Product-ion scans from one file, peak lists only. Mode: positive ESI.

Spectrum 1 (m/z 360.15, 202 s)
strong, 50-100%	228.1750,341.1807,342.1963,343.2102
medium, 10-50%	129.1669,130.1347,147.1841,175.0568,213.1415,214.1506,229.2115,263.1990,271.3169,325.1341

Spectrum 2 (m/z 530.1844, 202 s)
strong, 50-100%	349.0605,367.2068,469.2807,511.1783
medium, 10-50%	347.1255,348.1506,365.2141,366.2327,409.1966,410.1798,470.3507,512.1637,520.0721,528.5927

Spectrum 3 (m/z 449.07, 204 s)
strong, 50-100%	223.1248,381.1004,403.0058
medium, 10-50%	404.1666,405.2331,430.1748,431.2384,432.1684,439.0870,440.1101
weak, 0-10%	317.1975,329.0187,334.1152,441.0465

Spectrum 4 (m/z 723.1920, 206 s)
strong, 50-100%	704.3328,705.3810
medium, 10-50%	575.5712,576.3858,593.2360,594.3464,595.3567,607.3621,608.5193,678.4109,679.3505,692.4465,706.3020,713.1493

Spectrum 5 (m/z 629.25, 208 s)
strong, 50-100%	610.3990,611.4785,612.4628,621.6531
medium, 10-50%	467.3015,482.2245,497.2111,500.2698,513.3922,514.4750,516.5367,585.2461,619.1370,620.1476

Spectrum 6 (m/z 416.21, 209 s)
strong, 50-100%	397.2337,398.1326
medium, 10-50%	246.1017,285.2224,286.0836,288.2611,302.2488,303.2198,399.2289,406.1995,407.1000
weak, 0-10%	254.1932,400.1730,407.9014

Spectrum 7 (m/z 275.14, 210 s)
strong, 50-100%	118.0992,156.1758,157.0616,158.1533,257.2305,259.3011
medium, 10-50%	129.1612,154.0816,175.1390,186.0733,229.1628,256.1303,258.1954,265.2025

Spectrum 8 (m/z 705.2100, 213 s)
strong, 50-100%	685.4428,686.3976,687.3268
medium, 10-50%	542.5077,543.2452,575.3235,576.3018,588.5982,589.4135,590.4667,645.1555,660.3337,661.3800,688.3268

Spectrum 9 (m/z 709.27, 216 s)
strong, 50-100%	365.1872,366.3137,690.3661,691.2716,692.3351
medium, 10-50%	561.4228,579.4012,595.2997,648.2979,664.4196,665.5040,689.7096,693.3862,700.2286

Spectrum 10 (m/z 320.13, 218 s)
strong, 50-100%	301.1841
medium, 10-50%	204.1334,229.0885,260.2932,261.2865,302.2438,303.1808,310.3126
weak, 0-10%	188.2047,230.1324,231.2165,274.2022,275.2404,283.3313

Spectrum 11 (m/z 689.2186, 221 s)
strong, 50-100%	509.2162,527.2684,629.3104
medium, 10-50%	347.1435,365.2380,528.3662,630.2581,671.3184
weak, 0-10%	467.2152,510.3139,569.3723,599.2798,670.5902,672.3375

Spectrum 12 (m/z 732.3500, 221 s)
strong, 50-100%	713.3347,714.4329
medium, 10-50%	569.3057,584.5102,585.4656,604.3094,617.3163,669.4276,671.2705,687.5123,688.4432,696.3701,715.3849,722.2101

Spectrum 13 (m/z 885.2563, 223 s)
strong, 50-100%	645.4595
medium, 10-50%	544.1866,867.5980,868.5081,869.5269,870.5194
weak, 0-10%	543.1571,646.3969,739.3384,740.3087,772.4794,841.5321,842.5297,843.5002

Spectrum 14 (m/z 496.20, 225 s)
strong, 50-100%	477.2770,478.2892
medium, 10-50%	366.3913,367.2845,380.2990,381.4014,382.3944,438.4669,451.3757,459.3912,465.4294,479.2505,486.1770,487.0630

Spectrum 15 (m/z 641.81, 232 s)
strong, 50-100%	622.3195,623.3329
medium, 10-50%	494.2868,508.4449,511.2848,512.3075,521.4121,525.3586,526.3525,527.3510,596.3359,597.3784,624.3212,631.7592

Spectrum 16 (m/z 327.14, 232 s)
strong, 50-100%	229.2855,308.2247
medium, 10-50%	156.0132,195.1911,226.2723,230.2078,269.3318,281.2944,282.2315,309.1804,310.2383,311.0247,317.1617,318.0411

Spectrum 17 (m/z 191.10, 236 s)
strong, 50-100%	146.0354,146.9150,182.0730
medium, 10-50%	130.0819,172.1508,173.1225,174.1514,175.1183,181.2047
weak, 0-10%	123.1151,131.1320,136.9083,144.1689,145.0187

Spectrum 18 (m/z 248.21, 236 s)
strong, 50-100%	118.1259
medium, 10-50%	131.1529,159.1918,201.1067,229.1583,230.2416
weak, 0-10%	129.1048,130.1393,147.1892,189.1111,202.1529,203.0996,204.1824,231.1525

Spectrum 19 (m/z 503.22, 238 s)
strong, 50-100%	484.2950,485.2733
medium, 10-50%	340.3063,371.2981,373.3068,374.2863,382.1910,445.1213,458.3838,466.3948,467.3938,486.2984,493.2166,494.2372

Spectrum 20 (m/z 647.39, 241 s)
strong, 50-100%	628.2994,629.3302
medium, 10-50%	482.2664,499.1146,500.2857,518.3259,527.2422,532.2169,602.3098,603.2877,611.4346,630.2809,637.2390,638.1376

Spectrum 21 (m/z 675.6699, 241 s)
strong, 50-100%	656.3333,657.2621,658.3179
medium, 10-50%	467.1868,527.2472,545.4471,546.3442,561.3735,612.4513,614.3698,615.3761,630.2736,631.4572,659.3578

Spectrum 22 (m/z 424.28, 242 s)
strong, 50-100%	365.2248,405.2865,406.2860
medium, 10-50%	310.2507,334.0549,335.2075,339.2949,364.2973,366.9474,379.2169,387.1694,407.2525,414.2236,414.8349

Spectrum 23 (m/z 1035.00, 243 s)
strong, 50-100%	1016.9451
medium, 10-50%	640.7495,788.1174,851.4034,888.3197,890.5316,905.5304,968.0604,990.2391,1004.4282,1013.8998,1015.8479,1017.8368,1020.2860

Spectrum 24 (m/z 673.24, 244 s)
strong, 50-100%	510.2868,654.3195,655.3245
medium, 10-50%	348.3617,509.4164,541.4006,543.3488,544.3974,557.2880,559.3033,628.3920,656.2476,662.8748,663.6189

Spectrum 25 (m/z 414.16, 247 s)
strong, 50-100%	396.2541
medium, 10-50%	234.0810
weak, 0-10%	216.2032,252.2659,286.1790,301.1115,324.2244,353.2217,378.2725,397.3018,398.1908,404.0863,405.0617,406.0798

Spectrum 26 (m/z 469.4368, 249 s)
strong, 50-100%	450.1894,451.2645,459.6938
medium, 10-50%	322.2539,340.3282,348.1552,354.4051,355.2477,356.2642,424.3535,425.3052,438.0750,452.2837,460.4698

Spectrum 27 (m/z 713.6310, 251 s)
strong, 50-100%	696.3076,697.3451
medium, 10-50%	429.1122,527.3496,567.2688,568.3260,569.3464,583.1555,586.2896,599.3787,601.4175,670.3021,671.4395,698.3689

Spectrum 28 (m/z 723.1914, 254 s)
strong, 50-100%	706.3109,707.3339,708.4264,709.2871
medium, 10-50%	383.1541,579.4999,593.2708,610.3928,626.8217,654.9476,680.2505,681.2489,682.4501,690.3729

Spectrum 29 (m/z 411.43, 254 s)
strong, 50-100%	212.2263,351.0962,392.2083,393.2266,394.1999
medium, 10-50%	241.2287,245.9915,264.0672,280.2341,291.1868,294.1834,320.1566,321.1166,322.1880

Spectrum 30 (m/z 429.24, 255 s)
strong, 50-100%	410.2758,411.3102
medium, 10-50%	228.2404,249.1906,256.9771,338.4070,339.3421,362.3722,368.3543,384.3998,412.2976,419.1341,420.1785,420.9907

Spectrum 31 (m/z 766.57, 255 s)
strong, 50-100%	747.3655,748.3527,749.3768
medium, 10-50%	537.3308,620.2988,637.4850,651.3269,652.3438,721.5197,722.4110,723.3879,735.3025,736.3008,750.4294

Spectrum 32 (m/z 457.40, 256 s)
strong, 50-100%	398.3972,438.2317,439.3180
medium, 10-50%	244.2362,343.1964,368.1321,380.3810,399.4555,420.2312,421.3407,440.3458,447.2332,448.0910,449.0678

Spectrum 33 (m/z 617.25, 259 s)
strong, 50-100%	557.2894,598.3372,599.3591
medium, 10-50%	469.2715,470.3134,485.4541,487.0456,488.2742,501.3274,503.3271,558.2373,572.3057,600.2763,607.2131

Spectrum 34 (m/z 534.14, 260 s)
strong, 50-100%	191.1657,515.2587,516.2870,532.6340
medium, 10-50%	192.1417,362.1830,365.3191,404.3625,414.2065,418.2075,489.3196,517.1978,524.1401,524.9888

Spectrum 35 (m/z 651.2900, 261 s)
strong, 50-100%	632.2920,633.2766
medium, 10-50%	522.3177,523.3651,535.4723,536.3751,537.5074,606.4282,607.3635,615.4550,634.3359,640.9030,641.6885,642.6682

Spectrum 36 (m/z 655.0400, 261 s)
strong, 50-100%	636.4459,637.3809
medium, 10-50%	508.2968,525.2695,526.3164,539.3230,541.3725,542.3835,596.4633,611.1963,624.0594,635.6833,638.3550,645.5905

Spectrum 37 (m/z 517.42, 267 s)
strong, 50-100%	498.4202,499.3868
medium, 10-50%	345.2320,345.9741,354.1726,365.2297,388.2124,401.3691,403.3283,426.3885,435.4856,500.3683,507.2024,508.0358

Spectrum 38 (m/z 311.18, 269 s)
strong, 50-100%	292.1718,293.2162
medium, 10-50%	195.1918,197.1847,211.1353,220.1577,250.2063,252.2790,264.2937,265.1434,266.2070,267.2061,282.2273,302.7973

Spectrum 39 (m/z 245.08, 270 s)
strong, 50-100%	227.2297,229.2159
medium, 10-50%	185.2182,199.1377,200.1079,226.1611,228.2354,235.9150
weak, 0-10%	118.0655,147.0905,155.1483,157.1426,201.1835,238.8544

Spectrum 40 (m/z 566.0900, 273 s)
strong, 50-100%	547.2379,548.2889
medium, 10-50%	419.3099,436.2589,437.2940,445.3971,446.2236,452.3918,504.9563,506.0475,521.2519,549.3145,550.3640,557.7892

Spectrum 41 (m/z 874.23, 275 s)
strong, 50-100%	607.2009,689.2188,854.3928,855.4270,856.4255
medium, 10-50%	631.5222,645.4487,705.2662,726.5750,727.2734,744.4298,828.5431,829.6454,857.3966

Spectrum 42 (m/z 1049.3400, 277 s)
strong, 50-100%	1030.3214,1031.5851
medium, 10-50%	642.4691,902.4777,934.9097,943.0021,976.3698,988.3013,1005.5497,1013.2814,1018.6827,1026.3009,1032.5813,1037.3186

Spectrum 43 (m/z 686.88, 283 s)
strong, 50-100%	641.4358,667.3431,668.4216,669.3318,670.3513
medium, 10-50%	516.2169,525.3356,570.3161,572.2559,623.5540,627.2284,642.5031,643.3036,650.3511

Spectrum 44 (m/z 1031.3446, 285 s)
strong, 50-100%	528.2635,972.3528,1014.4510,1015.4240,1016.4283
medium, 10-50%	527.2205,788.6252,870.3580,871.3229,906.2844,934.7128,983.3940,990.9532,1002.6404

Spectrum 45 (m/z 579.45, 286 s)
strong, 50-100%	560.2502,561.2711,562.2656
medium, 10-50%	450.3240,451.3430,462.1431,465.4392,467.4193,513.5210,519.1136,534.1757,535.3057,569.5469,570.6821

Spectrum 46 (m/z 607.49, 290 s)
strong, 50-100%	588.3561,589.3848,590.3752
medium, 10-50%	283.1337,418.3297,435.2266,477.2462,487.1155,493.3755,546.4118,547.2453,562.3265,564.2560,571.3370

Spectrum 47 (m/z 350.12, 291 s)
strong, 50-100%	230.1628,332.1298
medium, 10-50%	188.0854,232.1626,259.1799,260.1814,270.0743,288.2335,290.1492,305.2208,306.2339,331.1507,333.2180
weak, 0-10%	304.3409

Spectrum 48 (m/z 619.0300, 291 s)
strong, 50-100%	600.3438,601.3436
medium, 10-50%	471.3173,472.3524,487.3154,489.2473,490.4027,503.3043,560.2546,574.1990,575.3976,602.3186,608.8153,609.6089

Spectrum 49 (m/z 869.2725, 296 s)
strong, 50-100%	527.2500
medium, 10-50%	705.4820,706.3575,754.4666,808.2828,809.3513,824.3582,825.3680,826.3552,849.6506,850.4398,851.4398,852.4218
weak, 0-10%	526.2059

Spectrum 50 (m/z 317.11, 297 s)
strong, 50-100%	196.2145,298.1988,299.3080
medium, 10-50%	203.1320,226.2108,236.1231,271.1809,272.1261,280.2209,300.1870,301.2499
weak, 0-10%	245.2021,270.1418,274.2575

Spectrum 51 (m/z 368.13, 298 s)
strong, 50-100%	349.1369
medium, 10-50%	140.0758,204.0605,205.2138,275.1427,278.3168,279.1906,307.0941,331.2275,345.0259,350.2119,351.1144,357.9428,358.9797

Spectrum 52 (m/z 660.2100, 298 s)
strong, 50-100%	641.2823,642.3904,643.2667
medium, 10-50%	497.2199,528.2385,531.2811,544.3256,545.3081,546.3032,597.2338,615.3911,616.5681,617.3848,629.0923

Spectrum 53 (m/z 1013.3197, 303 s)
strong, 50-100%	689.2472,851.3007,953.3146
medium, 10-50%	509.2672,527.1971,671.2292,672.3789,690.3586,833.3052,834.4303,852.4221,893.4187,954.3792,995.5511

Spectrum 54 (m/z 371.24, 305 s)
strong, 50-100%	352.2375,353.1924
medium, 10-50%	208.0144,241.0772,254.2372,280.1483,297.1629,326.1953,327.3091,329.3407,354.1975
weak, 0-10%	255.3062,269.1884,348.3074

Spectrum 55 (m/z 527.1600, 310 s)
strong, 50-100%	347.2717,365.1549,467.1951
medium, 10-50%	348.2789,366.2869,468.2190,509.2453
weak, 0-10%	185.1593,203.2326,305.2059,407.2089,437.1825,508.4193,510.2682

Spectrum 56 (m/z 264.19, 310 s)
strong, 50-100%	118.1560
medium, 10-50%	116.0853,206.0984,219.1674,245.1375,246.0780,247.2534
weak, 0-10%	173.0705,174.2126,175.1868,203.1181,220.1875,234.9612,262.2939

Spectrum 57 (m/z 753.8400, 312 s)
strong, 50-100%	734.4603,735.3542,736.3389
medium, 10-50%	429.3524,588.2310,607.3230,621.6522,623.4078,637.6405,639.3984,709.4628,710.4225,737.4247,744.1205

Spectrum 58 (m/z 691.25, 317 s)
strong, 50-100%	510.3574,528.2433,630.2756
medium, 10-50%	347.1941,348.2670,365.1943,366.2991,509.2616,511.3353,527.2490,529.2676,631.3354,672.2511,673.3890

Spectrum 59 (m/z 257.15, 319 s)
strong, 50-100%	140.1572,239.1689
medium, 10-50%	197.1431,247.7868
weak, 0-10%	198.1044,211.2267,213.1650,214.2421,222.2538,226.7922,238.1314,240.1601,241.1758,248.7781

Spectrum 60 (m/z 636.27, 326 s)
strong, 50-100%	617.3159,618.3467,619.4304
medium, 10-50%	293.0970,325.1404,506.3289,507.3318,520.3145,521.4806,591.5473,592.4849,599.2802,626.1566,627.3027

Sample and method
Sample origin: Bacillus
Acquired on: LTQ FT
Method: nanoDESI LTQ FT
Material: bacterial colony
Data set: MS/MS networking guided analysis of molecule and gene cluster families - Figure 1
